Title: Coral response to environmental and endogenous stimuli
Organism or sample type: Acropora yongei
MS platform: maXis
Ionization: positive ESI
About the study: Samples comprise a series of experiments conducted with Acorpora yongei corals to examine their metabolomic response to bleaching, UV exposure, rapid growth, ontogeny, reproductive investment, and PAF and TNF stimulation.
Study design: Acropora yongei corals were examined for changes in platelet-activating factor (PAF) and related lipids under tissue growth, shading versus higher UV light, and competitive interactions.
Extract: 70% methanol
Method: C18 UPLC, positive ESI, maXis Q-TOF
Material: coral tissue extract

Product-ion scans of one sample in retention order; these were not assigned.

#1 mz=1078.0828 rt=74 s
strong (>30%): 157.0831
medium (5-30%): 158.0854 954.6304 155.0698 804.9727 297.2321 623.3439 738.7666 621.7053 206.1446

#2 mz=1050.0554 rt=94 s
strong (>30%): 129.0521
medium (5-30%): 688.9054 741.1708 748.1002 737.3993 944.0148 130.0563 749.7995 943.9957 771.1255 945.9870 945.0140 862.7134 761.6549 1005.9573
weak (<5%): 850.0524 1033.8130

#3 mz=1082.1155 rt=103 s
strong (>30%): 144.0806 161.1072 145.0835 162.1077 157.0819
medium (5-30%): 703.4390 117.0577 263.1105 158.0854 628.0978 535.3962 600.8630 944.0282 161.0593 922.0170 310.2692 492.7866 1042.9246

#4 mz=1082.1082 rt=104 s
strong (>30%): 144.0800 161.1061 157.0811
medium (5-30%): 145.0869 162.1115 107.9698 158.0881 775.7075 198.0703 922.0372 413.2676 157.0462 158.9599 127.0506 800.1184
weak (<5%): 721.3554 1067.7437 164.8164

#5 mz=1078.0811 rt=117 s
strong (>30%): 157.0827
medium (5-30%): 158.0830 815.7766 536.8481 750.9549 838.8155 161.1100 575.0433 185.0765 129.0527 362.9040 117.9163 901.6160 758.7848 921.6974 280.1180 849.7445 943.9817

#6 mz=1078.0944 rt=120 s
strong (>30%): 157.0827
medium (5-30%): 157.0486 155.0647 273.2226 864.0104 495.5294 1027.9587 364.9918 1073.9690 488.8713 886.7498 157.1733
weak (<5%): 943.9974

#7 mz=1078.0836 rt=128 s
strong (>30%): 157.0840
medium (5-30%): 158.0844 175.0365 135.0022 828.7185 1075.9919 945.0007 921.9747 711.9202 922.0170 943.9925 817.7894 867.2603

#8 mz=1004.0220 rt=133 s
strong (>30%): 943.9985 944.9749
medium (5-30%): 175.0340 413.2556 969.2465 211.1985 961.9864 937.0588 944.3406 980.5057 766.8480 969.9964 948.9117 736.6370 804.7696 946.9722 946.0103 897.8790

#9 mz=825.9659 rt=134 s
strong (>30%): 825.9691
medium (5-30%): 560.8389 556.4409 219.0206 685.8005 693.9496 560.8907 497.9471 556.2062 679.7631 822.0124 601.4342 192.9531 574.8714 711.9949 571.0890 582.1183 672.8435

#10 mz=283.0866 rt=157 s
strong (>30%): 136.0616
medium (5-30%): 262.9279 253.9275 179.1814 111.0793 163.1447 244.9854 137.0424 145.1037 271.0724 103.0741 109.0998 137.0619 267.0799 281.1080 167.0056 207.2146 149.1281

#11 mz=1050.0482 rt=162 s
strong (>30%): 129.0514
medium (5-30%): 130.0504 129.0772 809.7236 879.1290 1005.9820 900.7805 855.9582 936.1462
weak (<5%): 1025.9963 945.0023 901.1091 128.9443

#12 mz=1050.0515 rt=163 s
strong (>30%): 129.0527
medium (5-30%): 130.0608 440.1089 247.1303 943.9958 944.9998 509.4710 851.9744 732.3176 1026.7549 460.3515 413.2722 935.5859 847.9072
weak (<5%): 592.8417 866.8337

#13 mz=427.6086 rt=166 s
strong (>30%): 136.0606
medium (5-30%): 216.0884 112.0507 192.0740 193.0859 332.0975 217.0899 290.0504 342.2047 129.0983 137.0582 143.1143 372.2250 226.1612 234.1040 99.0411 113.0491 417.0267

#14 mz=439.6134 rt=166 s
strong (>30%): 136.0619
medium (5-30%): 216.0875 137.0668 332.0727 217.0871 357.8642 127.0910
weak (<5%): 408.6726 360.8332 349.9646 333.7243 272.0005 179.0776 329.1736 239.2260 226.1493 394.1398 331.2205

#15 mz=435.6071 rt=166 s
strong (>30%): 152.0577 136.0624
medium (5-30%): 112.0474 192.0768 333.0702 290.0422 312.9781 373.1201 116.0737 99.0471 431.9346 129.0617 232.0848 264.9669 355.0049 302.0655 153.0567 332.0712

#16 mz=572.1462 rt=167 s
strong (>30%): 152.0557
medium (5-30%): 207.0781 183.1134 112.0505 156.9017 225.1030 200.9968 120.0851 115.0405 192.0751 301.1496 136.0634 153.0580 209.1184 324.0664 290.0504 318.9245 135.0300

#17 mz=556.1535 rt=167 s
strong (>30%): 136.0620
medium (5-30%): 119.0319 137.0650 366.1224 433.2718 174.1269 395.9753 405.0199 154.1024 418.1697 443.0780 391.9581 400.9450 481.2194 161.0646 301.1463 359.1418 289.1665

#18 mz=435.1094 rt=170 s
strong (>30%): 136.0610 104.1051
medium (5-30%): 216.0853 327.0322 228.0295 98.0592 275.0119 361.2263 301.1806 324.2060 215.1384 109.0499 225.0880 369.1863 157.0817 188.9245 330.0370 376.0203

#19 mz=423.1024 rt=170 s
strong (>30%): 112.0512 136.0593
medium (5-30%): 216.0862 414.2716 137.0680 372.4207 311.1721 184.1111 421.2557 107.9699 314.2044 327.2050 161.0594 133.0600 375.2373 345.8886 384.0666 199.0378

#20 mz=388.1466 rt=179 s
strong (>30%): 388.1458
medium (5-30%): 153.0998 167.0342 183.0570 261.0521 151.0861 201.0110 365.2547 371.1432 95.0576 105.0005 129.1063 208.1469 230.9692 259.1003 149.0248 264.1319 268.9568

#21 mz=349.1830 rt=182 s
strong (>30%): 349.1829
medium (5-30%): 314.1622 152.1446 101.9522 212.1366 220.9452 248.1009 284.9550 285.1802 184.0707 207.0228 342.9820 157.0438 165.0670 193.0721 197.0802 234.9604 282.1000

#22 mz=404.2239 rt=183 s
strong (>30%): 404.2296
medium (5-30%): 104.1067 132.1014 105.1127 345.8222 141.0954 245.1444 282.1067 174.1242 170.0568 249.0768 359.8284 330.9236 230.1442 348.1131 380.8521 213.1262 137.0634

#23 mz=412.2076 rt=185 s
strong (>30%): 184.0731
medium (5-30%): 233.1489 315.9355 203.0703 169.1290 249.9759 163.1499 208.0665 318.6723 124.9984 258.1118 175.1209 299.2222 329.1557 344.1440 322.0062 119.0884 330.9345

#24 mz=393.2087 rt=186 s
strong (>30%): 393.2095
medium (5-30%): 240.0578 328.8055 220.1096 134.0398 150.0287 343.9409 224.0294 84.0823 189.0367 305.1448 156.0975 294.1421 195.0404 249.1270 292.1080 216.9844 351.2055

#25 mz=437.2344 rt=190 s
strong (>30%): 437.2347
medium (5-30%): 413.8991 316.1865 230.0988 240.7859 129.1012 216.1203 299.1532 266.0759 120.0785 147.1081 295.1429 246.9924 267.1120 321.3885 186.0822 107.0866 151.0688

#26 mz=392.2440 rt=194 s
strong (>30%): 392.2445
medium (5-30%): 172.0980 149.0229 157.1336 144.0979 175.1204 298.1830 276.1914 376.1747 379.7226 232.1562 335.7178 266.0727 237.9747 137.0750 157.1053 228.1438 307.1992

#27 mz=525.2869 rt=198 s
strong (>30%): 525.2862
medium (5-30%): 335.2019 173.1329 369.9706 281.1235 346.9702 234.1283 248.1980 474.3417 485.2457 289.0716 304.0402 181.1340 281.1490 121.0969 265.0997 129.1046 307.1469

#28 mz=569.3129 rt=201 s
strong (>30%): 569.3118
medium (5-30%): 137.0611 341.9802 110.0707 500.9894 371.9870 323.1427 351.2913 491.8509 185.0981 413.1869 256.1651 334.1534 224.9388 302.1139 388.1611 273.1505 471.1311

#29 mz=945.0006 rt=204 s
strong (>30%): 260.0368 363.6967 602.3375 141.0977 385.1907 457.8607 402.2049 631.0042 697.7556 393.9421 616.8273 373.2046 563.7979 620.7827 854.6884 483.2206 639.3150 788.8157

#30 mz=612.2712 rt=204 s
strong (>30%): 418.3729 553.2813 212.0931 245.1131 442.1691 597.2491 249.1554 145.0995 425.1779 232.0955 414.9890 135.0531 210.0893 485.7700 361.0146 321.1138 277.1547 282.0966

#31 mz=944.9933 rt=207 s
strong (>30%): 944.9955 462.9383 886.9525 526.8980 401.0446 841.1115 927.1011 760.8752 324.0737 498.0007 477.1548 538.9161 908.3876 746.4193 650.9666
medium (5-30%): 748.9605

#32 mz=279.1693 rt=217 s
strong (>30%): 151.0636 166.0884
medium (5-30%): 95.0886 241.0751 149.0234 107.0743 120.0784 121.0290 173.1277 130.9724 235.1251 252.9106 97.0666 134.0512 101.9558 103.0499 167.0930 104.9760

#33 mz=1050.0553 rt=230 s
strong (>30%): 129.0517
medium (5-30%): 550.2893 455.6574 430.0091 130.0612 1032.8461 701.1028 536.9078 943.9918 899.8477 745.9945 794.8805 843.7331 766.4015 921.9930 129.8383
weak (<5%): 688.6959 969.9527

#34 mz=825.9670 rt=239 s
strong (>30%): 825.9644
medium (5-30%): 663.3171 107.9678 208.0147 266.1765 276.1286 471.3470 680.8583 230.1230 330.1781 588.3626 234.1496 653.1107 730.7667 338.4086 743.7515 185.1631 288.1182

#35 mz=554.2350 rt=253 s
strong (>30%): 277.1792 351.2135 249.1842
medium (5-30%): 278.1829 137.0584 365.2131 369.2270 221.1965 203.1795 295.1873 120.0785 123.1134 381.1845 111.0856 173.0255 411.9551 323.3465 344.6534

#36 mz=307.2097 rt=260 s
strong (>30%): 137.0076 153.0024 121.0138 171.0121 155.0177 156.0203 116.9716
medium (5-30%): 194.0354 148.9846 165.0197 266.9302 107.0886 259.1197 163.9743 149.0210 185.9627 139.0271 206.9224

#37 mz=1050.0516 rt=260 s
strong (>30%): 129.0519
medium (5-30%): 130.0538 936.7780 666.1696 300.1693 811.1556 435.2203 619.4790 312.1510 391.1463 493.2726 827.9566 275.9565 480.4812 711.8405 859.0045 158.9648 944.0342

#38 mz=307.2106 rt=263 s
strong (>30%): 121.0143 137.0071 171.0129 153.0028 155.0149 172.0161
medium (5-30%): 118.9987 158.9363 140.9843 114.0160 137.0527 194.0632 176.9566 128.9735 182.0216 172.9915 134.0097 199.0378

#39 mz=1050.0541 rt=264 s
strong (>30%): 129.0525 913.0233
medium (5-30%): 184.0301 104.1071 256.0248 479.1823 290.1349 361.0523 911.0038 138.0577 650.3365 130.0535 116.0737 945.0254 769.8763 373.0700 413.9152 376.1051

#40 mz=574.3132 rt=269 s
strong (>30%): 184.0724
medium (5-30%): 185.0763 185.1142 249.1173 190.1107 435.0045 481.4152 197.0493 432.0500 507.4866 449.0121 256.1330 264.9310 485.9232 302.9444 451.1992 517.4158 498.8398

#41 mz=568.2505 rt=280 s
strong (>30%): 277.1790 351.2147
medium (5-30%): 383.2425 278.1825 137.0596 249.1852 231.1730 384.2460 365.2175 203.1730 339.0275 140.0830 229.1096 565.2621 128.0395 93.0715 352.2162 175.1063

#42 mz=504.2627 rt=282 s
strong (>30%): 504.2623
medium (5-30%): 341.1861 130.0560 240.1284 264.0603 129.0503 382.8310 238.1803 217.0457 292.9211 149.0453 223.1066 184.0759 151.9432 496.2782 266.9951 445.2163 486.2432

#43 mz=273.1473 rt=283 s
strong (>30%): 253.1381 244.1344 107.0834 164.9646 136.0029 148.0702 149.0769 183.0298 214.1266 267.0114 215.1207 220.1174 212.7513 231.1436 192.9364 235.1193 239.1826

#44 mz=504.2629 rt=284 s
strong (>30%): 504.2618
medium (5-30%): 420.1941 179.0720 133.0851 144.0680 184.0714 251.1663 315.0019 324.9121 444.2216 255.1306 153.0491 237.1065 261.1064 279.1193 456.2564 267.1037 484.1568

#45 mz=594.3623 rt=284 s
strong (>30%): 576.3499 594.3650 104.1080 577.3552
medium (5-30%): 578.3559 558.3319 537.2211 234.1321 559.3481 250.1298 428.2515 105.1085 306.1579 512.9168 163.1192 347.2184 351.9626 430.9462

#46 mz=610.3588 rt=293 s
strong (>30%): 524.2852 525.2903
medium (5-30%): 526.2864 104.1050 388.0472 150.1334 178.1067 261.2834 335.1726 379.0363 404.9875 123.0847 381.9984 265.0996 592.3094 421.9258 421.4027 506.2729

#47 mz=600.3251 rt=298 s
strong (>30%): 184.0745
medium (5-30%): 124.9998 270.1950 389.4325 495.8577 123.1223 185.0750 453.2479 402.1332 375.1411 581.2449 166.0657 275.0384 472.5058 488.4406 531.3428 159.1206 326.0901

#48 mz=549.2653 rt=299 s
strong (>30%): 549.2674
medium (5-30%): 184.0716 293.9885 424.9811 534.3473 115.9580 299.9145 202.0619 392.9199 194.0716 321.1746 367.4410 426.0977 456.3036 360.0322 273.0782 395.4815 166.9388

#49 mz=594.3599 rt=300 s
strong (>30%): 594.3607 132.1033 104.1071
medium (5-30%): 184.0684 410.4769 529.0607 313.0942 176.0887 207.1287 219.1119 310.9533 576.3544 590.0389 140.1420 241.0850 250.1394 136.0843 133.1105

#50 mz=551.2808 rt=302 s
strong (>30%): 551.2812
medium (5-30%): 549.2650 441.1803 389.2495 548.2593 115.9630 311.1252 390.2378 155.0301 312.0772 411.2109 192.0447 300.1556 259.1005 266.9953 397.1202 284.1425 177.0009

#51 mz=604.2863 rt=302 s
strong (>30%): 184.0735 137.0960
medium (5-30%): 402.2693 155.1059 345.2332 327.2379 133.0646 229.1550 419.2820 185.0721 401.2661 195.1315 131.0862 209.0176 231.1354 274.1248 300.9181 110.1040

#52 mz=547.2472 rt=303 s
strong (>30%): 547.2507 439.1486
medium (5-30%): 155.0921 192.0309 414.1703 348.1388 209.1586 185.0791 385.1935 185.1305 475.2565 133.9752 467.1136 174.1293 219.0735 405.3040 504.2015 371.1543

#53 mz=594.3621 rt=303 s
strong (>30%): 594.3629 104.1074
medium (5-30%): 132.1018 211.0914 592.3532 165.0950 385.1437 381.9166 576.3369 444.4190 578.3501 239.0842 309.6666 335.1543 457.1029 181.0911 105.1131 299.1909

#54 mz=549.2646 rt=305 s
strong (>30%): 549.2670 547.2535 259.0798
medium (5-30%): 117.9615 189.1350 345.3629 109.0976 128.0417 125.0953 238.9948 424.4802 167.1443 263.0555 419.2236 97.0645 371.1540 372.0978 241.1966

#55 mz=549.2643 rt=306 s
strong (>30%): 549.2642
medium (5-30%): 547.2529 387.2162 389.1649 473.0374 203.0218 271.1245 311.0618 311.3672 529.1791 442.5160 235.1370 115.9600 127.0303 259.0730 360.1235 458.1797 320.1833

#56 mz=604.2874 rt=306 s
strong (>30%): 184.0737
medium (5-30%): 215.1386 327.2318 346.2399 345.2476 117.0705 401.2691 185.0819 419.2780 104.1082 217.1218 396.9335 450.9876 347.2628 304.1994 155.0845 285.1898 309.2157

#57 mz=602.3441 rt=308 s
strong (>30%): 184.0726
medium (5-30%): 156.0353 291.2207 427.2485 544.3903 125.0998 281.1680 357.2431 401.2592 484.1439 327.2401 331.1080 359.1451 160.1212 401.2662 134.1065 161.0972 266.1765

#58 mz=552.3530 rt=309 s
strong (>30%): 552.3535 184.0750 534.3441 536.3566 132.1013
medium (5-30%): 535.3489 104.1082 550.2673 463.0064 166.0246 305.0855 306.1456 335.2127 305.2095 201.0137 387.1264 397.0687 129.0571

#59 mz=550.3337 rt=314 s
strong (>30%): 550.3373 104.1087
medium (5-30%): 547.2406 534.3431 303.1244 345.3813 132.0986 333.1423 95.0148 312.7347 358.8997 396.4618 507.1322 322.0878 176.0304 252.1449 491.2545 237.0972

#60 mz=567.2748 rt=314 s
strong (>30%): 442.2462
medium (5-30%): 443.2470 132.1020 441.1711 358.1251 259.0774 384.1052 169.0511 389.1469 361.1994 234.1341 249.2303 111.0435 233.1151 137.0236 429.3651 491.2015 549.2586
